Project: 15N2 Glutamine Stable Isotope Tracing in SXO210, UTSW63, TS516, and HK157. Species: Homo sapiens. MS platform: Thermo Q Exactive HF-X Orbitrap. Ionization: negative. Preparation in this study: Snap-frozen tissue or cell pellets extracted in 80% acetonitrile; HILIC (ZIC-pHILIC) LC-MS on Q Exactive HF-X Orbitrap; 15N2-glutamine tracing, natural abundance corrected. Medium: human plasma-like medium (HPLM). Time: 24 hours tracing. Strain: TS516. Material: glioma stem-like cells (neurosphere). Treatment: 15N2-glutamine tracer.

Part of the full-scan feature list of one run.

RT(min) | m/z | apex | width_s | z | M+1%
1.09 | 384.971 | 1.3e7 | 258 | 1 | 6
1.09 | 298.943 | 4.8e6 | 5 | - | -
1.11 | 255.233 | 8.9e7 | 13 | 1 | 17
1.11 | 283.264 | 5.3e7 | 13 | 1 | 20
1.11 | 227.033 | 3.1e7 | 5 | 1 | 7
1.11 | 213.018 | 2.1e7 | 6 | 1 | 5
1.11 | 225.072 | 1.6e7 | 6 | 1 | 7
1.11 | 241.049 | 1.4e7 | 5 | 1 | 9
1.11 | 124.999 | 1.3e7 | 3 | - | -
1.11 | 265.148 | 1.0e7 | 6 | 1 | 11
1.11 | 311.168 | 1.0e7 | 10 | 1 | 18
1.11 | 325.184 | 7.3e6 | 13 | 1 | 20
1.11 | 281.248 | 6.6e6 | 14 | 1 | 20
1.11 | 297.153 | 4.9e6 | 7 | 1 | 17
1.11 | 242.176 | 3.5e6 | 7 | 1 | 13
1.11 | 339.200 | 3.5e6 | 11 | 1 | 16
1.11 | 110.913 | 1.8e6 | 5 | - | -
1.11 | 297.111 | 1.5e6 | 7 | 1 | 12
1.11 | 311.974 | 1.3e6 | 9 | - | -
1.11 | 279.233 | 1.2e6 | 11 | 1 | 19
1.11 | 374.245 | 1.1e6 | 7 | 1 | 19
1.11 | 281.134 | 9.9e5 | 6 | - | -
1.11 | 267.119 | 9.7e5 | 6 | - | -
1.11 | 269.248 | 9.5e5 | 11 | 1 | 19
1.11 | 416.022 | 8.7e5 | 7 | - | -
1.11 | 861.550 | 8.6e5 | 10 | 1 | 44
1.12 | 227.201 | 4.8e6 | 8 | 1 | 16
1.12 | 101.061 | 2.9e6 | 29 | 1 | 5
1.12 | 253.217 | 2.7e6 | 11 | 1 | 16
1.12 | 135.945 | 1.8e6 | 8 | - | -
1.12 | 887.566 | 1.4e6 | 13 | 1 | 50
1.12 | 885.550 | 1.3e6 | 10 | - | -
1.12 | 788.545 | 1.2e6 | 17 | 1 | 57
1.14 | 199.170 | 2.8e6 | 6 | - | -
1.20 | 211.056 | 1.4e7 | 7 | 1 | 6
1.20 | 105.960 | 7.5e6 | 3 | - | -
1.20 | 199.170 | 3.8e6 | 6 | 1 | 10
1.20 | 73.029 | 2.7e6 | 8 | - | -
1.22 | 124.999 | 1.3e7 | 13 | - | -
1.22 | 105.960 | 6.6e6 | 6 | - | -
